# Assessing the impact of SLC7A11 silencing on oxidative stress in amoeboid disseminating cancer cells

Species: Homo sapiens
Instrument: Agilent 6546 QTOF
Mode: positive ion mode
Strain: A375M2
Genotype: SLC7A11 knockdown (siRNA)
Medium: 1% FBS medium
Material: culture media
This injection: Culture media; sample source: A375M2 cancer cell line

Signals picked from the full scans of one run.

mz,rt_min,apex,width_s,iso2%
588.225,8.81,1.2e4,6,33
416.088,8.81,1.0e4,8,-
374.913,8.81,9.9e3,14,-
607.116,8.81,9.4e3,6,56
821.034,8.81,7.7e3,7,-
114.033,8.81,7.7e3,13,-
849.159,8.81,7.2e3,6,-
101.037,8.81,7.1e3,7,-
425.021,8.81,7.1e3,7,-
557.019,8.81,6.3e3,6,-
616.948,8.81,6.1e3,9,-
799.055,8.81,6.0e3,7,-
381.058,8.81,5.9e3,7,-
106.064,8.81,5.5e3,7,-
141.056,8.82,3.5e4,7,-
116.061,8.82,3.0e4,7,-
557.187,8.82,2.8e4,8,-
410.186,8.82,2.3e4,6,-
651.218,8.82,2.0e4,5,-
140.048,8.82,1.6e4,7,-
105.069,8.82,1.6e4,7,-
447.130,8.82,1.6e4,5,-
1031.269,8.82,1.5e4,5,-
147.070,8.82,1.1e4,8,-
160.084,8.82,1.1e4,7,-
114.045,8.82,9.7e3,7,-
295.127,8.82,9.0e3,6,-
102.045,8.82,8.0e3,7,-
385.314,8.82,7.7e3,6,-
122.035,8.82,7.2e3,5,-
403.028,8.82,6.6e3,7,-
645.076,8.82,6.6e3,6,-
261.142,8.84,3.0e4,8,-
103.053,8.84,2.5e4,8,-
283.124,8.84,9.8e3,9,-
958.393,8.84,8.5e3,5,-
440.983,8.84,8.3e3,9,-
156.010,8.84,7.2e3,9,-
244.116,8.84,6.9e3,7,-
321.579,8.84,6.5e3,6,-
104.048,8.84,6.5e3,8,-
443.320,8.86,1.2e4,5,-
428.150,8.87,3.3e4,7,-
419.226,8.87,1.3e4,5,-
235.117,8.87,9.3e3,6,-
234.108,8.87,7.1e3,7,-
214.926,8.89,1.1e4,9,-
319.133,8.89,8.6e3,9,-
450.132,8.89,5.7e3,9,-
438.151,8.91,3.6e4,9,-
422.173,8.91,1.1e4,9,-
302.147,8.91,1.0e4,4,-
352.144,8.91,9.8e3,8,-
614.110,8.91,6.8e3,8,-
316.209,8.92,1.8e4,6,-
209.127,8.92,1.6e4,5,-
324.129,8.92,8.6e3,4,-
494.988,8.94,1.8e4,9,-
215.147,8.94,9.2e3,9,-
152.069,8.94,6.8e3,9,-
277.114,8.94,6.5e3,7,-
393.243,8.94,6.4e3,5,-
197.483,8.94,6.1e3,7,-
255.131,8.94,5.8e3,5,-
438.195,8.94,5.6e3,9,-
529.215,8.96,4.1e4,5,14
144.101,8.96,3.9e4,7,-
765.327,8.96,3.7e4,5,-
809.291,8.96,3.5e4,5,17
721.145,8.96,3.1e4,7,12
311.106,8.96,2.2e4,7,22
441.063,8.96,2.1e4,8,16
162.049,8.96,1.9e4,6,-
1073.397,8.96,1.6e4,5,19
743.127,8.96,1.6e4,7,-
113.070,8.96,1.5e4,7,-
654.984,8.96,1.4e4,9,-
197.362,8.96,1.4e4,7,-
110.059,8.96,1.4e4,8,-
485.038,8.96,1.1e4,8,-
771.331,8.96,1.1e4,5,27
463.046,8.96,1.0e4,9,-
197.396,8.96,9.5e3,5,-
680.275,8.96,9.3e3,7,-
979.236,8.96,8.8e3,5,-
507.020,8.96,8.7e3,8,-
676.964,8.96,8.3e3,11,-
201.121,8.96,7.5e3,7,-
411.035,8.96,7.4e3,7,-
803.275,8.96,6.9e3,5,-
127.122,8.96,6.9e3,8,-
1079.415,8.96,6.8e3,5,-
463.058,8.96,6.7e3,8,-
125.070,8.96,6.5e3,8,-
698.945,8.96,6.5e3,9,-
100.075,8.96,6.4e3,13,-
1007.232,8.96,6.3e3,6,-
142.085,8.96,6.3e3,7,-
539.174,8.96,6.0e3,4,-
182.103,8.96,5.8e3,8,-
